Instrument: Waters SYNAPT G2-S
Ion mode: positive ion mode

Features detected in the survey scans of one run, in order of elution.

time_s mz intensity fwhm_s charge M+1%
7 234.936 1.1e2 13 - -
8 200.975 1.2e2 6 - -
12 184.994 9.5e1 17 - -
13 172.986 1.2e2 11 - -
13 290.877 1.0e2 8 - -
13 334.871 9.9e1 19 - -
13 334.837 9.6e1 9 - -
14 148.019 1.2e2 24 - -
15 296.845 1.5e2 16 - -
15 255.901 1.4e2 4 - -
15 135.044 9.6e1 12 - -
15 230.930 8.5e1 15 - -
15 201.940 8.5e1 8 - -
16 277.874 9.7e1 14 - -
16 304.901 9.1e1 11 - -
16 307.861 8.9e1 9 - -
17 141.072 1.2e2 10 - -
17 337.869 9.4e1 13 - -
17 352.196 9.1e1 11 - -
18 236.939 3.8e2 23 1 27
18 140.969 1.7e2 12 - -
19 196.134 1.5e2 19 - -
19 225.131 1.3e2 15 - -
19 129.979 1.2e2 13 - -
19 218.928 1.1e2 10 - -
19 220.061 1.1e2 13 - -
19 201.923 1.0e2 16 - -
19 320.902 8.6e1 12 - -
19 199.941 8.5e1 9 - -
20 198.985 1.7e2 26 - -
20 154.988 1.3e2 11 - -
20 264.900 1.3e2 14 - -
20 250.901 1.3e2 12 - -
20 126.955 1.2e2 8 - -
20 124.956 1.2e2 23 - -
20 106.992 9.5e1 15 - -
20 108.960 8.5e1 9 - -
21 186.922 1.3e2 14 - -
21 286.894 1.0e2 12 - -
21 203.053 8.8e1 9 - -
22 232.945 1.3e2 42 - -
22 293.107 9.5e1 10 - -
22 205.930 9.3e1 15 - -
22 180.990 9.2e1 10 - -
23 189.962 1.1e2 28 - -
23 430.243 1.0e2 8 - -
23 206.931 8.9e1 6 - -
24 268.911 1.8e2 10 - -
24 186.936 1.4e2 9 - -
24 265.129 1.0e2 6 - -
24 266.888 9.9e1 5 - -
24 159.946 9.0e1 8 - -
24 242.888 8.4e1 12 - -
25 181.931 1.4e2 18 - -
25 194.907 1.1e2 17 - -
25 278.904 1.1e2 17 - -
26 170.966 1.6e2 11 - -
26 244.935 1.5e2 21 - -
26 196.000 1.4e2 7 - -
26 260.069 1.2e2 8 - -
26 212.919 1.1e2 14 - -
26 194.911 8.7e1 7 - -
27 186.185 1.3e2 7 - -
27 264.869 1.2e2 8 - -
27 203.054 1.0e2 6 - -
27 269.913 8.9e1 7 - -
30 309.937 1.9e2 13 - -
30 144.997 1.4e2 17 - -
31 328.879 1.4e2 7 - -
33 413.267 4.0e2 9 - -
33 155.975 3.6e2 17 - -
33 318.052 1.6e2 15 - -
33 341.841 1.0e2 16 - -
34 219.935 6.8e2 9 - -
34 302.820 4.3e2 6 - -
34 263.871 3.8e2 6 - -
34 211.941 3.0e2 10 - -
34 217.860 3.0e2 7 - -
34 290.889 2.4e2 6 - -
34 150.915 2.2e2 10 - -
34 295.839 2.0e2 10 - -
34 228.896 1.8e2 9 - -
34 277.861 1.7e2 7 - -
34 352.193 1.7e2 5 - -
34 291.864 1.6e2 7 - -
34 242.883 1.6e2 7 - -
34 186.936 1.3e2 12 - -
34 267.901 1.2e2 20 - -
34 102.949 1.2e2 7 - -
34 132.968 1.0e2 9 - -
34 255.865 9.2e1 12 - -
35 191.941 2.4e3 8 - -
35 230.890 2.2e3 7 - -
35 159.969 2.0e3 7 - -
35 244.867 1.9e3 5 - -
35 259.893 1.7e3 5 - -
35 287.889 1.7e3 5 1 17
35 318.793 1.7e3 5 - -
35 213.888 1.2e3 5 - -
35 258.886 1.2e3 7 - -
35 111.968 1.1e3 6 - -
35 193.930 1.1e3 8 - -
35 118.967 1.0e3 5 - -
35 172.862 9.6e2 5 - -
35 231.897 9.4e2 5 - -
35 296.844 9.4e2 4 - -
35 245.865 8.4e2 5 - -
35 236.878 8.4e2 5 - -
35 220.868 7.8e2 5 - -
35 100.957 7.6e2 6 - -
35 127.979 6.9e2 7 - -
35 202.872 6.4e2 5 - -
35 209.951 6.0e2 7 - -
35 190.872 5.8e2 5 - -
35 282.883 5.6e2 5 - -
35 258.854 5.4e2 7 - -
35 250.858 5.4e2 5 - -
35 248.899 5.4e2 7 - -
35 206.917 5.2e2 7 - -
35 278.834 5.2e2 6 - -
35 337.870 4.8e2 6 - -
35 260.890 4.8e2 5 - -
35 185.893 4.8e2 5 - -
35 112.956 4.8e2 6 - -
35 216.871 4.6e2 5 - -
35 262.878 4.4e2 5 - -
35 276.895 4.2e2 5 - -
35 201.865 4.1e2 6 - -
35 363.790 3.7e2 5 - -
35 114.957 3.7e2 5 - -
35 126.968 3.6e2 5 - -
35 129.978 3.6e2 5 - -
35 298.844 3.6e2 5 - -
35 196.919 3.6e2 6 - -
35 256.891 3.4e2 6 - -
35 117.959 3.4e2 8 - -
35 295.885 3.4e2 7 - -
35 145.990 3.4e2 6 - -
35 168.925 3.2e2 7 - -
35 148.962 3.1e2 7 - -
35 314.854 3.1e2 5 - -
35 203.904 3.1e2 6 - -
35 208.912 2.9e2 5 - -
35 182.986 2.9e2 6 - -
35 286.892 2.7e2 7 - -
35 125.972 2.7e2 5 - -
35 112.968 2.5e2 7 - -
35 154.990 2.5e2 7 - -
35 285.894 2.5e2 8 - -
35 107.960 2.2e2 5 - -
35 224.927 2.2e2 8 - -
35 143.981 2.2e2 7 - -
35 257.856 2.1e2 6 - -
35 255.938 2.1e2 5 - -
35 108.959 2.1e2 8 - -
35 171.977 2.1e2 10 - -
35 186.900 2.0e2 8 - -
35 236.834 2.0e2 5 - -
35 174.900 1.9e2 10 - -
35 298.879 1.9e2 17 - -
35 277.903 1.8e2 10 - -
35 132.946 1.8e2 9 - -
35 274.864 1.8e2 5 - -
35 279.861 1.8e2 10 - -
35 189.945 1.8e2 12 - -
35 158.973 1.8e2 19 - -
35 107.951 1.7e2 5 - -
35 336.871 1.7e2 7 - -
35 232.893 1.7e2 10 - -
35 334.836 1.7e2 5 - -
35 240.882 1.6e2 11 - -
35 278.897 1.6e2 14 - -
35 128.964 1.6e2 6 - -
35 285.873 1.6e2 5 - -
35 247.895 1.5e2 22 - -
35 118.944 1.5e2 6 - -
35 150.957 1.5e2 5 - -
35 140.951 1.5e2 26 - -
35 125.963 1.4e2 33 - -
35 275.881 1.3e2 12 - -
35 115.979 1.3e2 5 - -
35 195.931 1.2e2 16 - -
35 347.819 1.2e2 11 - -
35 153.959 1.1e2 18 - -
36 149.953 4.2e2 6 - -
36 151.950 3.4e2 5 - -
36 247.943 3.3e2 9 - -
36 120.965 2.7e2 6 - -
36 146.961 2.6e2 10 - -
36 336.862 1.9e2 9 - -
36 284.893 1.8e2 36 - -
36 313.848 1.8e2 10 - -
36 250.120 1.6e2 9 - -
36 156.890 1.6e2 10 - -
36 220.904 1.5e2 9 - -
36 262.861 1.5e2 19 - -
36 157.974 1.4e2 19 - -
36 153.949 1.3e2 5 - -
36 132.958 1.3e2 10 - -
36 257.880 1.2e2 7 - -
